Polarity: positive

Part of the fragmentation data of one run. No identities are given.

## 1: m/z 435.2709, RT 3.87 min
435.274 : 1.000
433.218 : 0.332
433.247 : 0.245
227.142 : 0.158
417.256 : 0.127
358.118 : 0.121
374.218 : 0.112
161.035 : 0.109
142.094 : 0.102
261.147 : 0.099

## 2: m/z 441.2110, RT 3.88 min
441.209 : 1.000
439.224 : 0.139
254.964 : 0.123
80.052 : 0.105
439.273 : 0.094
220.076 : 0.091
201.075 : 0.087
305.107 : 0.075
320.128 : 0.075
292.133 : 0.068

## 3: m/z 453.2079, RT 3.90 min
451.262 : 1.000
453.208 : 0.508
235.092 : 0.168
451.192 : 0.133
141.071 : 0.129
195.013 : 0.123
310.141 : 0.123
191.070 : 0.113
210.123 : 0.113
195.106 : 0.104

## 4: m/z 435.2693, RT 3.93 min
435.272 : 1.000
433.253 : 0.261
433.219 : 0.243
319.153 : 0.161
195.102 : 0.106
166.096 : 0.098
284.975 : 0.098
245.132 : 0.095
172.072 : 0.087
199.102 : 0.087

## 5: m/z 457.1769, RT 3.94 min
457.174 : 1.000
303.100 : 0.093
249.064 : 0.082
263.056 : 0.080
439.140 : 0.080
167.103 : 0.078
455.256 : 0.075
327.147 : 0.073
321.193 : 0.071
367.032 : 0.071

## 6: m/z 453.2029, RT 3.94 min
451.266 : 1.000
309.165 : 0.423
451.218 : 0.360
247.116 : 0.349
199.104 : 0.259
219.130 : 0.254
335.182 : 0.227
450.256 : 0.227
125.096 : 0.222
370.150 : 0.190

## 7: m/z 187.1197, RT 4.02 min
187.120 : 1.000
127.093 : 0.101
84.963 : 0.082
184.100 : 0.073
181.116 : 0.068
165.072 : 0.066
173.008 : 0.056
85.029 : 0.052
130.030 : 0.052
170.016 : 0.052

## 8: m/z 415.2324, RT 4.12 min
415.236 : 1.000
125.098 : 0.360
189.114 : 0.238
97.099 : 0.198
381.169 : 0.125
397.219 : 0.125
199.098 : 0.108
227.128 : 0.099
191.069 : 0.094
143.112 : 0.091

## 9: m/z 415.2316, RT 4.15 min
415.235 : 1.000
227.125 : 0.332
125.095 : 0.238
189.106 : 0.171
83.088 : 0.144
143.100 : 0.135
275.209 : 0.109
389.934 : 0.097
290.020 : 0.094
375.134 : 0.094

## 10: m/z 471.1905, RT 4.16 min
471.188 : 1.000
245.067 : 0.126
301.094 : 0.119
319.104 : 0.079
227.059 : 0.078
263.082 : 0.075
263.065 : 0.070
302.107 : 0.065
468.217 : 0.059
283.091 : 0.050

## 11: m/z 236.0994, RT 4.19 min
236.100 : 1.000
99.082 : 0.114
125.095 : 0.111
207.051 : 0.102
171.029 : 0.096
174.993 : 0.096
175.032 : 0.093
207.069 : 0.090
81.888 : 0.081
189.050 : 0.078

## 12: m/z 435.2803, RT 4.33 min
433.254 : 1.000
433.228 : 0.676
249.155 : 0.432
351.090 : 0.315
415.184 : 0.306
184.076 : 0.288
235.082 : 0.243
300.128 : 0.243
407.047 : 0.243
125.101 : 0.234

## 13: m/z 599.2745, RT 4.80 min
599.275 : 1.000
151.076 : 0.195
411.169 : 0.176
597.327 : 0.151
425.185 : 0.146
263.080 : 0.135
347.087 : 0.129
139.075 : 0.126
341.192 : 0.118
412.176 : 0.104

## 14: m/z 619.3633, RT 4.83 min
540.007 : 1.000
393.969 : 0.466
558.022 : 0.309
475.994 : 0.284
246.921 : 0.272
245.939 : 0.268
331.951 : 0.257
477.990 : 0.229
287.947 : 0.225
247.932 : 0.218

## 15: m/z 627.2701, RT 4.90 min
627.272 : 1.000
624.029 : 0.959
213.107 : 0.204
439.166 : 0.195
542.006 : 0.188
457.177 : 0.184
245.068 : 0.168
625.324 : 0.157
227.055 : 0.152
269.935 : 0.135

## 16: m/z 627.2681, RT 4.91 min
624.037 : 1.000
627.271 : 0.468
245.073 : 0.222
625.039 : 0.156
625.354 : 0.146
453.177 : 0.116
457.164 : 0.106
227.063 : 0.102
623.038 : 0.100
543.007 : 0.096

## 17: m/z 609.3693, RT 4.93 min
607.311 : 1.000
607.377 : 0.965
229.077 : 0.776
131.088 : 0.759
605.727 : 0.759
581.325 : 0.724
226.004 : 0.689
606.878 : 0.672
453.066 : 0.655
424.204 : 0.638

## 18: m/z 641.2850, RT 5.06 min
641.284 : 1.000
453.182 : 0.352
227.128 : 0.342
245.069 : 0.313
471.191 : 0.300
263.082 : 0.265
227.058 : 0.235
301.094 : 0.126
228.132 : 0.111
505.553 : 0.093

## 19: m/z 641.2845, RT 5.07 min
641.283 : 1.000
453.179 : 0.440
227.128 : 0.296
245.067 : 0.234
471.194 : 0.149
227.058 : 0.130
415.164 : 0.110
263.089 : 0.095
309.192 : 0.087
301.098 : 0.084

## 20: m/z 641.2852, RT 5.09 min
641.287 : 1.000
453.177 : 0.412
227.126 : 0.376
263.081 : 0.328
245.067 : 0.289
227.061 : 0.196
125.097 : 0.190
471.183 : 0.177
246.072 : 0.167
454.184 : 0.151

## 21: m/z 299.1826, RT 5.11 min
299.183 : 1.000
281.211 : 0.148
217.008 : 0.090
83.049 : 0.087
279.158 : 0.082
156.109 : 0.071
219.117 : 0.071
259.047 : 0.071
263.199 : 0.071
175.001 : 0.063

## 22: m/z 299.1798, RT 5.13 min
299.182 : 1.000
280.237 : 0.194
281.211 : 0.180
231.097 : 0.156
268.046 : 0.152
125.095 : 0.118
84.953 : 0.111
203.062 : 0.100
253.192 : 0.090
257.031 : 0.090

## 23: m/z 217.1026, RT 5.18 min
217.104 : 1.000
199.142 : 0.131
185.107 : 0.101
210.126 : 0.098
177.085 : 0.088
191.131 : 0.082
204.088 : 0.076
95.083 : 0.073
195.107 : 0.067
175.103 : 0.064

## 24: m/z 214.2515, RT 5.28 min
214.252 : 1.000
85.101 : 0.116
191.027 : 0.113
119.081 : 0.083
162.011 : 0.080
149.939 : 0.076
157.056 : 0.076
116.989 : 0.061

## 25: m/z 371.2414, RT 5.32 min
371.247 : 1.000
338.999 : 0.203
83.084 : 0.190
125.093 : 0.171
329.005 : 0.171
349.016 : 0.168
153.092 : 0.145
369.261 : 0.126
222.104 : 0.123
360.011 : 0.119

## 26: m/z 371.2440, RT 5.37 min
349.000 : 1.000
247.925 : 0.639
351.008 : 0.639
358.017 : 0.514
369.267 : 0.472
343.863 : 0.458
326.201 : 0.445
342.841 : 0.431
329.999 : 0.403
113.098 : 0.389

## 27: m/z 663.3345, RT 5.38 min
663.341 : 1.000
661.415 : 0.200
89.060 : 0.190
328.185 : 0.145
660.375 : 0.128
660.340 : 0.121
191.056 : 0.117
214.116 : 0.117
101.068 : 0.114
139.003 : 0.110

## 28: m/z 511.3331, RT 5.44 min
511.337 : 1.000
509.330 : 0.160
509.300 : 0.153
184.075 : 0.098
326.219 : 0.098
119.082 : 0.092
339.205 : 0.092
93.070 : 0.089
332.204 : 0.089
352.178 : 0.089

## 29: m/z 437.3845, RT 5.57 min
437.384 : 1.000
435.318 : 0.360
157.098 : 0.270
435.376 : 0.149
390.702 : 0.090
371.002 : 0.081
147.110 : 0.078
127.037 : 0.075
189.159 : 0.075
399.226 : 0.075

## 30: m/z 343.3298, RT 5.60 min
282.279 : 1.000
343.332 : 0.966
326.305 : 0.159
283.284 : 0.118
341.221 : 0.108
327.318 : 0.095
322.082 : 0.078
161.126 : 0.075
323.237 : 0.071
324.247 : 0.064

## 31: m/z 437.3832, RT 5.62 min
437.385 : 1.000
157.094 : 0.389
435.316 : 0.201
435.279 : 0.151
285.957 : 0.085
379.278 : 0.085
283.026 : 0.083
273.162 : 0.078
435.390 : 0.075
406.251 : 0.070

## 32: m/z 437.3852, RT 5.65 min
437.381 : 1.000
325.321 : 0.127
157.098 : 0.116
173.152 : 0.086
145.105 : 0.081
426.254 : 0.079
186.961 : 0.074
264.238 : 0.069
323.118 : 0.067
359.966 : 0.067

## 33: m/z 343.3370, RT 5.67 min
282.276 : 1.000
283.284 : 0.271
326.310 : 0.255
341.205 : 0.100
323.196 : 0.098
341.156 : 0.080
83.047 : 0.077
276.157 : 0.075
105.099 : 0.068
316.134 : 0.062

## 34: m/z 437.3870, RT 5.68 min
437.389 : 1.000
157.094 : 0.205
435.267 : 0.135
427.225 : 0.107
407.216 : 0.098
325.318 : 0.090
417.318 : 0.084
403.288 : 0.081
396.942 : 0.079
310.162 : 0.076

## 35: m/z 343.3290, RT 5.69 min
282.280 : 1.000
343.328 : 0.589
283.282 : 0.180
326.308 : 0.103
88.072 : 0.075
270.140 : 0.067
341.272 : 0.067
154.094 : 0.059
257.110 : 0.057
341.213 : 0.057

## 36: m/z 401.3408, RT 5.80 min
282.279 : 1.000
283.279 : 0.272
399.318 : 0.152
367.252 : 0.099
380.056 : 0.079
131.084 : 0.073
392.710 : 0.073
135.114 : 0.071
128.985 : 0.068
367.022 : 0.065

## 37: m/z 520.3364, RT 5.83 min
520.335 : 1.000
184.073 : 0.336
104.105 : 0.182
124.998 : 0.151
439.038 : 0.128
518.779 : 0.100
227.167 : 0.091
446.169 : 0.091
217.073 : 0.085
502.331 : 0.085

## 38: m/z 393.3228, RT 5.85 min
393.323 : 1.000
191.137 : 0.117
350.309 : 0.113
391.233 : 0.103
353.232 : 0.087
81.070 : 0.083
149.019 : 0.083
270.139 : 0.077
391.277 : 0.077
349.296 : 0.070

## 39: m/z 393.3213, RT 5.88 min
393.323 : 1.000
95.088 : 0.114
354.398 : 0.104
357.999 : 0.101
378.032 : 0.101
341.179 : 0.094
164.152 : 0.087
391.184 : 0.087
187.026 : 0.084
201.021 : 0.084

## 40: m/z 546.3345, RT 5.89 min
546.340 : 1.000
544.337 : 0.108
118.994 : 0.096
543.314 : 0.091
350.164 : 0.082
167.000 : 0.079
297.001 : 0.079
321.198 : 0.079
184.072 : 0.074
345.222 : 0.074

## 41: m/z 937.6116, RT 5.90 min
937.617 : 1.000
599.328 : 0.102
255.112 : 0.092
693.141 : 0.087
389.145 : 0.077
322.126 : 0.075
669.040 : 0.070
159.117 : 0.068
411.153 : 0.068
828.280 : 0.068

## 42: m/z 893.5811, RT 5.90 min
893.577 : 1.000
365.134 : 0.065
183.144 : 0.061
642.501 : 0.056
766.154 : 0.056
762.334 : 0.054
597.085 : 0.048
679.660 : 0.048
666.317 : 0.046
723.060 : 0.046

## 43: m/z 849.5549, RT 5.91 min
849.551 : 1.000
425.066 : 0.113
581.979 : 0.087
846.604 : 0.073
417.167 : 0.065
385.179 : 0.061
799.716 : 0.061
813.372 : 0.061
496.222 : 0.059
551.318 : 0.059

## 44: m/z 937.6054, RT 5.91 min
937.612 : 1.000
385.173 : 0.095
602.324 : 0.072
509.208 : 0.070
733.099 : 0.070
690.226 : 0.068
763.362 : 0.068
361.180 : 0.065
123.081 : 0.063
195.118 : 0.061

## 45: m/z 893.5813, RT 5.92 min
893.586 : 1.000
329.120 : 0.070
504.762 : 0.065
891.558 : 0.059
221.137 : 0.056
775.081 : 0.054
385.185 : 0.051
697.270 : 0.049
841.476 : 0.049
850.534 : 0.048

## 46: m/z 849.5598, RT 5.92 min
849.557 : 1.000
551.314 : 0.124
467.128 : 0.098
527.538 : 0.079
387.210 : 0.072
400.058 : 0.072
833.502 : 0.058
784.042 : 0.056
365.200 : 0.052
250.073 : 0.047

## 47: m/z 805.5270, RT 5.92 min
805.524 : 1.000
801.424 : 0.126
422.672 : 0.122
803.280 : 0.116
713.679 : 0.109
440.127 : 0.105
253.047 : 0.102
709.425 : 0.102
220.027 : 0.099
255.097 : 0.099

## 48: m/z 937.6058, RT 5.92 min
937.617 : 1.000
934.506 : 0.123
497.088 : 0.111
498.309 : 0.111
691.923 : 0.111
181.081 : 0.105
187.040 : 0.095
300.094 : 0.089
311.062 : 0.089
715.238 : 0.086

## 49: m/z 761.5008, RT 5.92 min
761.505 : 1.000
759.478 : 0.112
501.281 : 0.093
281.153 : 0.088
599.658 : 0.080
312.162 : 0.078
381.228 : 0.075
572.341 : 0.075
229.075 : 0.073
407.198 : 0.070

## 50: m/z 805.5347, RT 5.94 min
805.529 : 1.000
803.419 : 0.126
133.086 : 0.104
109.102 : 0.093
678.020 : 0.093
221.056 : 0.087
437.282 : 0.087
537.219 : 0.087
537.273 : 0.087
177.047 : 0.081

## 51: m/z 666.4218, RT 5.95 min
666.418 : 1.000
664.428 : 0.354
221.134 : 0.148
89.061 : 0.119
405.234 : 0.116
663.412 : 0.116
328.677 : 0.109
277.166 : 0.106
238.092 : 0.103
450.269 : 0.103

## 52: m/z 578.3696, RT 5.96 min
578.363 : 1.000
575.886 : 0.158
576.369 : 0.140
199.120 : 0.130
364.712 : 0.120
89.060 : 0.116
358.189 : 0.116
575.357 : 0.110
133.064 : 0.099
233.050 : 0.096

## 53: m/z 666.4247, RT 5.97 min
666.417 : 1.000
663.414 : 0.209
243.150 : 0.155
490.813 : 0.120
634.579 : 0.117
363.161 : 0.108
529.261 : 0.108
629.272 : 0.108
187.110 : 0.101
211.160 : 0.101

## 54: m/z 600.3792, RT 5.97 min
600.380 : 1.000
597.878 : 0.156
598.400 : 0.130
135.078 : 0.115
193.122 : 0.094
232.139 : 0.086
155.096 : 0.082
303.208 : 0.074
503.195 : 0.074
524.112 : 0.074

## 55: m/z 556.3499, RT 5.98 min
556.346 : 1.000
133.085 : 0.245
374.246 : 0.199
553.362 : 0.172
99.115 : 0.150
553.854 : 0.141
243.156 : 0.135
89.060 : 0.129
177.107 : 0.129
219.106 : 0.117

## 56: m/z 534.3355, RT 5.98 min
534.339 : 1.000
177.116 : 0.120
378.347 : 0.117
225.095 : 0.107
344.127 : 0.092
173.134 : 0.086
532.385 : 0.084
522.768 : 0.071
532.650 : 0.071
133.068 : 0.069

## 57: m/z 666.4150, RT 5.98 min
666.417 : 1.000
663.343 : 0.170
663.414 : 0.170
127.051 : 0.109
663.938 : 0.109
111.072 : 0.106
133.090 : 0.106
514.192 : 0.097
405.320 : 0.094
609.333 : 0.094

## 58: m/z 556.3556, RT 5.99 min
556.351 : 1.000
553.348 : 0.259
133.084 : 0.084
554.672 : 0.071
139.112 : 0.069
453.542 : 0.069
221.137 : 0.068
397.270 : 0.066
434.025 : 0.062
353.210 : 0.060

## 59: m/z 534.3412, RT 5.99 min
534.342 : 1.000
177.115 : 0.175
378.352 : 0.127
225.091 : 0.118
531.315 : 0.118
418.011 : 0.115
523.341 : 0.107
331.186 : 0.092
487.316 : 0.092
145.983 : 0.083

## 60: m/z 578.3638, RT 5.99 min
578.363 : 1.000
575.367 : 0.107
117.089 : 0.095
575.879 : 0.077
573.241 : 0.071
524.038 : 0.069
155.098 : 0.067
428.393 : 0.065
133.096 : 0.059
331.194 : 0.059

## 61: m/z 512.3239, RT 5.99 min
512.325 : 1.000
509.312 : 0.347
177.112 : 0.245
491.678 : 0.187
221.140 : 0.136
501.327 : 0.122
91.075 : 0.116
333.191 : 0.116
255.100 : 0.109
451.210 : 0.109

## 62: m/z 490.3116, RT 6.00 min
490.312 : 1.000
133.085 : 0.150
487.341 : 0.130
253.165 : 0.106
418.074 : 0.106
453.346 : 0.103
454.367 : 0.103
487.799 : 0.103
177.113 : 0.101
124.080 : 0.089

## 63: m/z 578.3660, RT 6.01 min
578.364 : 1.000
133.083 : 0.141
243.151 : 0.114
109.102 : 0.092
221.137 : 0.076
251.084 : 0.072
294.724 : 0.070
277.105 : 0.064
569.319 : 0.064
575.371 : 0.060

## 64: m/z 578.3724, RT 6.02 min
575.348 : 1.000
243.149 : 0.909
576.398 : 0.766
177.107 : 0.753
99.111 : 0.688
305.233 : 0.636
576.336 : 0.571
133.084 : 0.545
199.128 : 0.519
315.280 : 0.454

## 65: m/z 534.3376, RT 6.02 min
534.336 : 1.000
531.332 : 0.153
111.072 : 0.121
133.084 : 0.107
177.114 : 0.095
199.121 : 0.088
196.996 : 0.056
101.068 : 0.053
403.970 : 0.053
403.143 : 0.051

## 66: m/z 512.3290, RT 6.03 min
512.327 : 1.000
133.087 : 0.237
509.819 : 0.132
443.223 : 0.107
510.326 : 0.107
189.045 : 0.090
326.170 : 0.090
199.122 : 0.085
434.940 : 0.085
500.270 : 0.082

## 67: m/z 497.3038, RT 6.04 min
497.304 : 1.000
272.201 : 0.180
476.282 : 0.145
433.196 : 0.130
89.060 : 0.117
283.172 : 0.097
365.017 : 0.097
227.197 : 0.090
451.214 : 0.090
85.101 : 0.085

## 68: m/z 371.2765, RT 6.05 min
371.279 : 1.000
247.936 : 0.059
349.004 : 0.056
147.116 : 0.053
95.087 : 0.049
214.072 : 0.049
339.000 : 0.047
170.058 : 0.044
338.008 : 0.044
271.918 : 0.043

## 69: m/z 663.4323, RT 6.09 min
663.430 : 1.000
661.433 : 0.081
81.068 : 0.051
330.026 : 0.037
189.109 : 0.034
463.240 : 0.034
426.296 : 0.030
443.315 : 0.030
184.078 : 0.029
211.120 : 0.029

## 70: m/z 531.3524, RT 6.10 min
531.349 : 1.000
513.337 : 0.086
387.239 : 0.064
371.241 : 0.061
523.845 : 0.056
227.133 : 0.054
440.751 : 0.053
395.251 : 0.037
225.100 : 0.035
529.348 : 0.035

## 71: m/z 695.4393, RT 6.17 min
695.440 : 1.000
693.471 : 0.584
692.437 : 0.134
133.082 : 0.131
684.455 : 0.117
295.234 : 0.111
196.110 : 0.103
295.167 : 0.100
385.188 : 0.097
546.249 : 0.094

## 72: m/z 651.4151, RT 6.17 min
651.411 : 1.000
649.445 : 0.312
649.364 : 0.135
251.082 : 0.107
648.400 : 0.097
89.057 : 0.080
133.083 : 0.076
590.545 : 0.072
560.351 : 0.062
146.088 : 0.055

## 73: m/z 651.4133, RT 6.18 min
651.409 : 1.000
649.451 : 0.234
649.389 : 0.109
155.097 : 0.098
648.939 : 0.089
277.090 : 0.070
133.088 : 0.066
107.087 : 0.063
648.412 : 0.058
188.107 : 0.054

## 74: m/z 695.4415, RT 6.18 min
695.443 : 1.000
693.470 : 0.409
692.950 : 0.117
692.430 : 0.104
177.113 : 0.075
287.182 : 0.054
684.446 : 0.049
221.146 : 0.046
131.072 : 0.044
542.330 : 0.043

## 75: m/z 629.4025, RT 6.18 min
629.397 : 1.000
627.358 : 0.066
133.083 : 0.065
221.142 : 0.056
263.147 : 0.052
199.132 : 0.049
626.392 : 0.047
626.917 : 0.046
232.127 : 0.042
309.184 : 0.042

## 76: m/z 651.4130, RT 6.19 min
651.413 : 1.000
649.445 : 0.214
648.939 : 0.194
133.088 : 0.088
648.419 : 0.065
177.111 : 0.061
166.090 : 0.057
89.057 : 0.052
649.381 : 0.051
183.211 : 0.049

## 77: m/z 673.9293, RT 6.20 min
673.927 : 1.000
133.086 : 0.105
670.975 : 0.101
671.950 : 0.098
671.427 : 0.086
672.411 : 0.086
221.137 : 0.073
657.455 : 0.058
190.124 : 0.056
662.425 : 0.055

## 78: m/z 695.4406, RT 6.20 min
695.439 : 1.000
693.474 : 0.239
177.114 : 0.097
693.940 : 0.092
693.417 : 0.091
692.954 : 0.084
133.086 : 0.076
671.364 : 0.047
463.256 : 0.045
221.137 : 0.044

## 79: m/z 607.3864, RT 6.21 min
607.386 : 1.000
605.411 : 0.141
177.113 : 0.096
604.886 : 0.052
124.080 : 0.042
604.380 : 0.040
593.369 : 0.033
133.087 : 0.032
155.098 : 0.030
596.398 : 0.029

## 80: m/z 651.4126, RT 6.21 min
651.412 : 1.000
648.405 : 0.080
649.431 : 0.065
648.911 : 0.061
89.058 : 0.052
265.171 : 0.052
640.922 : 0.044
323.232 : 0.038
329.944 : 0.032
233.078 : 0.032

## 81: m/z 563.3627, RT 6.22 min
563.357 : 1.000
560.350 : 0.098
561.387 : 0.078
133.083 : 0.042
177.110 : 0.037
221.135 : 0.036
155.098 : 0.035
560.010 : 0.029
89.058 : 0.028
87.045 : 0.027

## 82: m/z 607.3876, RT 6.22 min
607.385 : 1.000
605.421 : 0.172
133.085 : 0.078
604.909 : 0.064
89.059 : 0.052
177.112 : 0.051
265.172 : 0.051
605.381 : 0.051
199.121 : 0.047
210.114 : 0.032

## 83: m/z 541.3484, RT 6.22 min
541.346 : 1.000
133.086 : 0.133
221.137 : 0.084
538.337 : 0.079
177.108 : 0.061
251.076 : 0.054
530.374 : 0.041
155.088 : 0.038
423.261 : 0.038
539.364 : 0.036

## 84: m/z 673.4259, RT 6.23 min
673.426 : 1.000
670.950 : 0.149
133.085 : 0.128
671.434 : 0.103
89.060 : 0.082
221.139 : 0.076
113.131 : 0.042
277.095 : 0.041
670.418 : 0.037
99.120 : 0.037

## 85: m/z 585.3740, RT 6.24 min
585.371 : 1.000
177.113 : 0.081
89.059 : 0.079
133.083 : 0.074
582.359 : 0.071
583.389 : 0.068
582.878 : 0.048
124.095 : 0.043
113.129 : 0.042
124.080 : 0.034

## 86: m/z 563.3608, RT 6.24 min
563.357 : 1.000
561.390 : 0.078
177.112 : 0.063
560.855 : 0.056
560.346 : 0.055
89.058 : 0.052
85.102 : 0.033
552.378 : 0.033
80.053 : 0.031
212.131 : 0.028

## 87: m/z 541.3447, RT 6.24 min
541.346 : 1.000
177.112 : 0.078
538.853 : 0.065
221.137 : 0.057
538.337 : 0.057
539.359 : 0.053
99.114 : 0.041
89.059 : 0.040
133.087 : 0.034
155.098 : 0.031

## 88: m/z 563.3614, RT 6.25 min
563.359 : 1.000
560.352 : 0.046
561.356 : 0.044
133.085 : 0.039
89.058 : 0.038
177.110 : 0.037
560.848 : 0.032
243.153 : 0.029
99.118 : 0.026
221.129 : 0.024

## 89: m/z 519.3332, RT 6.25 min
519.331 : 1.000
89.058 : 0.139
516.819 : 0.080
517.375 : 0.064
365.315 : 0.063
177.108 : 0.058
133.085 : 0.054
517.335 : 0.033
504.663 : 0.031
102.073 : 0.027

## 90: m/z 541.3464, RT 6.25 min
541.344 : 1.000
89.059 : 0.071
538.338 : 0.055
538.830 : 0.050
177.115 : 0.049
530.854 : 0.042
85.099 : 0.041
323.240 : 0.027
539.337 : 0.027
526.360 : 0.026

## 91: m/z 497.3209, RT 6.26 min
497.320 : 1.000
133.087 : 0.102
89.059 : 0.063
494.309 : 0.063
184.075 : 0.051
406.265 : 0.037
127.149 : 0.034
282.279 : 0.031
326.291 : 0.026
321.127 : 0.025

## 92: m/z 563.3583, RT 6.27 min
563.358 : 1.000
133.084 : 0.067
177.110 : 0.040
560.349 : 0.039
561.376 : 0.035
560.878 : 0.030
221.142 : 0.028
89.059 : 0.025
155.102 : 0.018
283.166 : 0.016

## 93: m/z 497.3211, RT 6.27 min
497.319 : 1.000
133.086 : 0.121
494.312 : 0.067
494.812 : 0.051
85.099 : 0.050
283.171 : 0.050
221.136 : 0.043
89.058 : 0.035
495.315 : 0.035
124.085 : 0.034

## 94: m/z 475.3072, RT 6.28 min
475.308 : 1.000
473.345 : 0.122
177.114 : 0.119
472.295 : 0.117
133.086 : 0.110
472.798 : 0.106
89.060 : 0.096
464.814 : 0.071
85.103 : 0.048
396.068 : 0.047

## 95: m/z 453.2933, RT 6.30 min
453.293 : 1.000
155.098 : 0.084
133.087 : 0.083
450.293 : 0.078
451.777 : 0.068
451.323 : 0.065
177.114 : 0.047
450.778 : 0.045
233.069 : 0.043
433.298 : 0.040

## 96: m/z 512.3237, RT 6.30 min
512.323 : 1.000
89.060 : 0.069
509.321 : 0.066
509.818 : 0.056
509.278 : 0.045
177.116 : 0.035
311.316 : 0.034
133.087 : 0.032
188.097 : 0.032
155.098 : 0.032

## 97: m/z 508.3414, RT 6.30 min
188.105 : 1.000
210.112 : 0.770
133.085 : 0.710
257.192 : 0.600
83.090 : 0.500
144.077 : 0.470
177.114 : 0.460
463.254 : 0.460
221.137 : 0.440
85.101 : 0.430

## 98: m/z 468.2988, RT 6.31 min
468.298 : 1.000
465.415 : 0.134
465.788 : 0.110
466.412 : 0.095
465.304 : 0.070
89.057 : 0.066
210.117 : 0.056
133.087 : 0.041
155.112 : 0.040
457.305 : 0.039

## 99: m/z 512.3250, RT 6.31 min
512.321 : 1.000
188.113 : 0.080
509.321 : 0.074
178.115 : 0.057
509.424 : 0.057
99.116 : 0.052
226.952 : 0.052
133.082 : 0.050
488.267 : 0.047
137.058 : 0.046

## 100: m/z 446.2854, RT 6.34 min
446.285 : 1.000
443.333 : 0.212
444.340 : 0.131
89.058 : 0.066
443.773 : 0.064
443.276 : 0.056
133.083 : 0.044
85.100 : 0.040
444.282 : 0.037
279.195 : 0.027
